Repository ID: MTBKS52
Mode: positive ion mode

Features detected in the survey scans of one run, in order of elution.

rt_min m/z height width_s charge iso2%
4.26 130.011 7.1e0 6 - -
4.26 757.157 7.1e0 2 - -
4.29 355.060 6.1e0 4 - -
4.30 139.029 8.1e0 3 - -
4.30 112.023 1.8e1 5 - -
4.31 158.000 1.8e1 9 - -
4.31 111.988 1.4e1 12 - -
4.31 100.514 1.0e1 15 - -
4.35 171.995 1.3e1 4 - -
4.35 110.023 1.1e1 6 - -
4.36 141.963 3.7e1 25 - -
4.36 171.990 1.3e1 8 - -
4.36 156.964 9.1e0 8 - -
4.36 102.100 7.6e0 3 - -
4.36 186.953 3.3e1 11 - -
4.36 401.133 6.1e0 3 - -
4.39 117.967 5.6e0 5 - -
4.40 105.036 1.7e1 4 - -
4.40 112.019 1.5e1 7 - -
4.41 179.070 4.8e1 3 - -
4.41 525.262 1.9e1 3 - -
4.41 197.081 2.6e1 3 - -
4.41 202.090 1.4e1 4 - -
4.41 139.998 4.7e0 5 - -
4.42 100.510 8.1e0 7 - -
4.43 139.992 5.1e0 3 - -
4.44 463.087 3.1e1 3 - -
4.44 143.963 6.1e0 3 - -
4.44 341.034 5.1e0 3 - -
4.47 593.102 6.1e0 3 - -
4.49 468.204 1.6e1 3 - -
4.50 579.135 3.1e1 6 - -
4.51 145.933 1.1e1 7 - -
4.51 110.021 9.5e0 3 - -
4.52 112.014 1.5e1 3 - -
4.53 625.124 2.6e1 3 - -
4.53 115.968 1.3e1 4 - -
4.53 514.877 8.1e0 3 - -
4.54 596.125 2.1e1 5 - -
4.54 143.960 1.1e1 4 - -
4.54 113.019 6.1e0 5 - -
4.56 279.161 5.0e1 4 - -
4.56 715.078 2.2e1 3 1 -
4.56 682.085 2.2e1 3 - -
4.56 159.968 1.2e1 10 - -
4.57 111.987 1.7e1 6 - -
4.57 112.961 1.2e1 4 - -
4.58 114.973 8.5e0 2 - -
4.58 102.037 5.9e0 2 - -
4.59 158.006 1.5e1 9 - -
4.60 102.099 8.1e0 5 - -
4.61 141.964 3.4e1 9 - -
4.61 112.021 1.7e1 9 - -
4.61 129.043 5.1e0 3 - -
4.62 111.526 6.4e0 5 - -
4.63 186.958 3.1e1 8 - -
4.63 139.992 9.1e0 6 - -
4.65 186.955 2.8e1 7 - -
4.66 669.125 4.4e1 3 - -
4.66 577.123 1.9e1 4 - -
4.66 233.073 1.6e1 4 - -
4.67 131.981 4.1e0 9 - -
4.68 137.062 1.9e1 5 - -
4.68 369.104 1.4e1 3 - -
4.69 787.145 3.7e1 3 - -
4.69 112.964 1.0e1 8 - -
4.69 156.971 1.0e1 6 - -
4.69 437.964 7.1e0 4 - -
4.69 610.135 5.6e0 5 - -
4.69 609.139 1.4e1 4 - -
4.70 115.970 1.7e1 12 - -
4.70 111.988 1.3e1 3 - -
4.70 110.021 9.5e0 11 - -
4.72 289.979 2.2e1 3 - -
4.72 139.027 9.1e0 5 - -
4.73 165.054 2.6e1 3 - -
4.73 735.850 7.1e0 4 - -
4.74 148.042 9.9e0 5 - -
4.74 143.963 8.1e0 5 - -
4.76 141.960 3.5e1 5 - -
4.76 100.016 5.8e0 3 - -
4.79 432.985 7.1e0 2 - -
4.79 117.936 7.1e0 7 - -
4.80 577.105 2.2e1 5 - -
4.80 156.972 1.3e1 3 - -
4.80 112.957 8.5e0 5 - -
4.82 186.957 2.8e1 8 - -
4.83 111.989 1.7e1 10 - -
4.84 154.994 1.4e1 7 - -
4.84 145.936 1.2e1 5 - -
4.85 141.964 3.6e1 5 - -
4.85 102.018 1.0e1 3 - -
4.85 100.513 9.1e0 5 - -
4.85 158.004 1.5e1 7 - -
4.85 112.961 9.5e0 3 - -
4.86 855.076 3.5e1 5 - -
4.86 112.021 1.6e1 12 - -
4.86 816.119 8.1e0 5 - -
4.86 139.022 8.1e0 7 - -
4.86 185.975 5.9e0 5 - -
4.87 165.053 2.0e1 4 - -
4.87 802.426 1.4e1 4 - -
4.88 765.130 1.1e1 5 - -
4.88 156.963 5.9e0 5 - -
4.89 1564.240 2.4e1 3 - -
4.89 649.025 2.0e1 5 - -
4.89 565.114 1.2e1 4 - -
4.89 143.960 8.1e0 4 - -
4.89 159.960 7.6e0 5 - -
4.89 861.050 6.1e0 3 - -
4.90 705.018 6.1e0 4 - -
4.91 130.008 6.1e0 5 - -
4.92 102.017 1.2e1 5 - -
4.93 385.107 4.1e1 3 - -
4.93 141.960 3.5e1 7 - -
4.93 111.524 9.1e0 7 - -
4.94 677.119 2.3e1 3 - -
4.94 273.163 1.5e1 6 - -
4.96 595.115 2.5e1 5 - -
4.96 112.020 1.8e1 21 - -
4.96 102.098 9.1e0 5 - -
4.96 182.968 8.0e0 5 - -
4.96 100.510 7.7e0 5 - -
4.98 159.966 1.2e1 3 - -
4.98 129.047 4.1e0 5 - -
4.99 115.965 1.2e1 6 - -
5.00 111.021 3.6e1 5 - -
5.01 139.988 6.2e0 4 - -
5.03 671.136 3.4e1 5 - -
5.06 182.982 1.3e1 4 - -
5.06 140.000 4.8e0 5 - -
5.06 100.015 4.1e0 3 - -
5.07 141.964 4.4e1 11 - -
5.07 609.137 3.1e1 4 - -
5.07 590.149 1.0e1 2 - -
5.07 657.151 6.1e0 3 - -
5.07 171.146 5.1e0 3 - -
5.09 141.960 3.6e1 8 - -
5.11 182.185 6.1e0 5 - -
5.12 111.991 1.8e1 3 - -
5.12 100.515 1.0e1 9 - -
5.12 156.965 8.1e0 4 - -
5.13 579.108 1.6e1 4 - -
5.16 317.018 3.1e1 3 - -
5.16 787.142 2.2e1 2 - -
5.16 570.157 1.0e1 2 - -
5.18 801.152 4.5e1 3 - -
5.18 111.021 4.5e1 4 - -
5.18 112.959 1.0e1 6 - -
5.18 186.956 3.8e1 12 - -
5.18 158.003 1.5e1 6 - -
5.19 639.145 2.6e1 3 - -
5.19 169.974 1.3e1 5 - -
5.21 111.988 1.7e1 3 - -
5.22 186.955 3.3e1 3 - -
5.22 145.931 1.3e1 3 - -
5.22 115.969 1.3e1 14 - -
5.23 154.996 1.4e1 4 - -
5.23 114.973 1.4e1 6 - -
5.23 159.965 1.2e1 8 - -
5.23 182.985 8.2e0 4 - -
5.25 171.992 8.1e0 5 - -
5.26 801.164 1.2e1 4 - -
5.27 354.066 2.9e1 5 - -
5.28 105.038 8.5e0 4 - -
5.29 169.980 1.3e1 9 - -
5.29 142.962 8.1e0 2 - -
5.29 891.106 2.6e1 4 - -
5.31 497.012 8.1e0 6 - -
5.32 592.010 4.7e1 3 - -
5.32 589.054 1.8e1 4 - -
5.33 830.107 3.6e1 2 - -
5.33 545.995 1.6e1 4 - -
5.33 1009.143 1.2e1 4 - -
5.34 241.872 5.1e0 3 - -
5.34 464.093 4.2e1 3 - -
5.35 845.143 3.4e1 3 - -
5.35 393.163 3.1e1 3 - -
5.36 111.988 2.0e1 3 - -
5.36 145.934 1.8e1 7 - -
5.37 128.957 4.8e1 8 - -
5.37 133.104 2.0e1 3 - -
5.39 125.962 5.1e0 5 - -
5.39 124.961 4.2e0 11 - -
5.40 993.218 6.1e0 4 - -
5.40 223.123 1.0e1 4 - -
5.41 141.963 3.8e1 4 - -
5.41 520.200 2.0e1 3 - -
5.41 114.976 1.2e1 5 - -
5.41 102.038 7.1e0 4 - -
5.43 154.997 1.8e1 3 - -
5.43 112.962 9.4e0 5 - -
5.44 115.971 1.7e1 7 - -
5.44 169.976 1.7e1 5 - -
5.44 156.964 1.6e1 2 - -
5.44 159.966 1.1e1 11 - -
5.44 130.013 9.1e0 4 - -
5.44 139.030 7.1e0 5 - -
5.44 143.955 5.1e0 3 - -
5.45 111.526 8.0e0 6 - -
